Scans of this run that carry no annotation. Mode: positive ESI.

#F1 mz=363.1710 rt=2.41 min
peakList <- data.frame(mz = c(78.0345, 127.0962, 141.0735, 156.0860, 164.0691, 166.0501, 166.0600, 202.0621, 208.0606, 304.1289, 305.1347, 363.1687),
  I = c(2, 2, 2, 3, 4, 2, 4, 26, 2, 100, 21, 4))

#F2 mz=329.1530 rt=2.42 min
peakList <- data.frame(mz = c(70.0658, 72.0849, 90.0418, 97.0619, 109.1004, 112.0876, 116.0691, 116.0780, 120.0842, 127.0854, 130.0605, 130.0955, 155.1189, 175.1211, 202.1074, 202.1187, 210.1588, 211.1118, 217.1223, 221.1791, 229.1159, 238.1801, 241.1219, 270.1317, 271.0753, 271.0867, 271.1457, 271.1805),
  I = c(100, 18, 12, 42, 14, 36, 50, 18, 20, 23, 19, 14, 17, 75, 14, 12, 12, 14, 12, 24, 20, 12, 12, 19, 20, 14, 13, 13))

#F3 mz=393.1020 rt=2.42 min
peakList <- data.frame(mz = c(70.0638, 97.0295, 110.0608, 110.0666, 113.0253, 120.0799, 122.0235, 127.0378, 127.0452, 130.0522, 140.0361, 149.0272, 158.0910, 159.0812, 175.1187, 192.0643, 192.0729, 215.1407, 218.0873, 220.0655, 220.0774, 220.1124, 233.0787, 242.0436, 244.1570, 335.1983, 348.1408, 351.2022),
  I = c(18, 10, 47, 23, 55, 10, 100, 10, 13, 22, 44, 43, 26, 10, 18, 15, 28, 9, 9, 9, 12, 9, 10, 11, 23, 9, 17, 18))

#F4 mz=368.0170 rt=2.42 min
peakList <- data.frame(mz = c(83.0648, 84.0832, 95.0669, 105.0691, 110.0718, 111.0713, 115.0474, 116.0676, 130.0374, 130.0535, 138.0646, 148.0520, 152.0720, 164.1180, 175.0386, 178.1313, 194.0941, 194.1367, 207.0669, 209.1331, 209.1427, 212.0890, 237.1337, 258.1765, 310.0663, 322.1777, 351.1306, 351.1706),
  I = c(10, 12, 10, 11, 100, 13, 10, 10, 12, 21, 19, 14, 12, 66, 32, 11, 10, 10, 23, 33, 31, 11, 34, 12, 16, 14, 14, 12))

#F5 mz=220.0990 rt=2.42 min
peakList <- data.frame(mz = c(83.0576, 91.0542, 106.0653, 107.0764, 109.9873, 117.0685, 119.0361, 121.0767, 121.0879, 122.0624, 122.0989, 135.0733, 135.0952, 136.0624, 136.1158, 143.0759, 145.0754, 145.0976, 146.0225, 147.0921, 159.1031, 160.1070, 160.1147, 161.0886, 170.0661, 174.1271, 175.0873, 203.1175),
  I = c(10, 13, 12, 12, 9, 9, 22, 10, 16, 8, 11, 9, 10, 100, 13, 10, 18, 9, 9, 12, 11, 23, 13, 13, 12, 8, 14, 15))

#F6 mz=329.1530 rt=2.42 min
peakList <- data.frame(mz = c(70.0633, 70.0677, 95.0840, 97.0650, 103.0635, 112.0870, 115.0897, 116.0733, 137.0691, 142.0901, 145.0708, 151.0927, 155.0887, 156.0745, 157.1149, 158.0933, 167.0884, 168.0727, 175.1196, 195.1267, 199.1150, 202.1065, 208.1390, 223.0780, 226.1427, 229.1189, 270.1282, 271.0717),
  I = c(61, 75, 50, 18, 18, 26, 28, 19, 22, 19, 28, 22, 41, 19, 24, 34, 17, 32, 100, 16, 20, 23, 23, 26, 25, 27, 21, 28))

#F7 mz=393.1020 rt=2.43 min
peakList <- data.frame(mz = c(94.0301, 97.0289, 109.0341, 110.0612, 112.0882, 113.0239, 116.0746, 120.0803, 122.0242, 140.0334, 140.0432, 148.0796, 149.0283, 158.0972, 175.1159, 192.0706, 215.1403, 220.0572, 226.1553, 244.1526, 262.1023, 266.0716, 270.0706, 274.1505, 308.1717, 315.1361, 359.1418, 375.0961),
  I = c(18, 13, 10, 50, 24, 100, 18, 26, 97, 22, 15, 10, 13, 28, 16, 19, 10, 11, 18, 37, 15, 11, 10, 16, 15, 14, 14, 15))

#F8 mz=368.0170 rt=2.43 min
peakList <- data.frame(mz = c(83.0776, 107.0831, 110.0701, 110.0798, 111.0759, 117.0715, 127.0329, 130.0479, 135.1084, 136.0744, 136.0831, 157.0684, 164.1178, 164.1270, 175.0442, 183.0896, 192.1092, 205.0520, 206.0578, 207.0637, 207.0733, 209.1406, 221.1364, 222.1262, 237.1379, 263.1048, 309.1597, 351.1655),
  I = c(7, 7, 100, 21, 7, 8, 7, 9, 7, 7, 7, 10, 14, 7, 7, 7, 8, 10, 7, 18, 8, 46, 8, 7, 13, 9, 8, 7))

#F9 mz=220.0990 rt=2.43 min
peakList <- data.frame(mz = c(110.0675, 117.0608, 119.0370, 120.0787, 120.0876, 121.0903, 121.0988, 122.1026, 132.0505, 133.0704, 134.0973, 135.0981, 136.0631, 136.1132, 144.0804, 145.0616, 145.0774, 146.0933, 158.0629, 158.1060, 159.1004, 160.0612, 160.1239, 175.0920, 175.1243, 192.1386, 202.1252, 203.1360),
  I = c(6, 5, 13, 7, 6, 17, 10, 5, 9, 10, 6, 7, 100, 9, 6, 7, 12, 6, 7, 11, 6, 9, 6, 10, 7, 6, 7, 6))

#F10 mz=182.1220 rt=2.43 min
peakList <- data.frame(mz = c(69.0732, 81.0672, 81.0772, 83.0852, 84.0549, 84.0800, 95.0573, 96.0853, 97.9720, 100.9346, 107.0428, 108.0820, 115.0536, 116.0541, 117.0381, 121.0860, 123.0846, 123.0907, 123.1188, 125.0701, 127.0555, 140.0494, 150.1120, 154.0703, 156.0782, 164.1058, 167.0710, 178.0926),
  I = c(12, 14, 17, 27, 15, 41, 14, 15, 17, 16, 12, 12, 48, 15, 13, 12, 15, 12, 100, 13, 13, 17, 12, 16, 14, 13, 14, 20))

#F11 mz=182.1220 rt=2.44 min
peakList <- data.frame(mz = c(55.0557, 77.0412, 81.0698, 84.0815, 91.0519, 94.0684, 95.0858, 95.0921, 97.9681, 97.9753, 105.0694, 107.0900, 108.0864, 115.0568, 116.0511, 121.1026, 123.0848, 123.1143, 123.1217, 124.1175, 127.0535, 140.0471, 140.0569, 140.1363, 142.0641, 154.0653, 164.1047, 165.1374),
  I = c(14, 17, 17, 85, 13, 10, 18, 30, 13, 34, 17, 30, 12, 88, 17, 21, 15, 37, 100, 22, 17, 24, 20, 14, 16, 37, 20, 15))

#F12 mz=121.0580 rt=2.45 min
peakList <- data.frame(mz = c(51.0236, 66.0342, 66.0454, 68.0470, 77.0372, 77.0451, 78.0337, 78.0404, 78.0452, 79.0548, 80.0503, 81.0602, 81.0699, 91.0388, 91.0470, 91.0575, 92.0458, 92.0536, 93.0690, 94.0655, 103.0532, 104.0571, 106.0651, 107.0730, 119.0714),
  I = c(2, 2, 6, 2, 79, 12, 4, 8, 3, 92, 15, 4, 4, 3, 5, 9, 5, 11, 3, 10, 5, 6, 100, 31, 2))

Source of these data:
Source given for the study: cover crops
Preparation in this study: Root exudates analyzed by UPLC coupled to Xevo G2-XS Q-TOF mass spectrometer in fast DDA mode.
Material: root exudate
Data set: CoverCrop RootExudates LCMS/MS DDA
Repository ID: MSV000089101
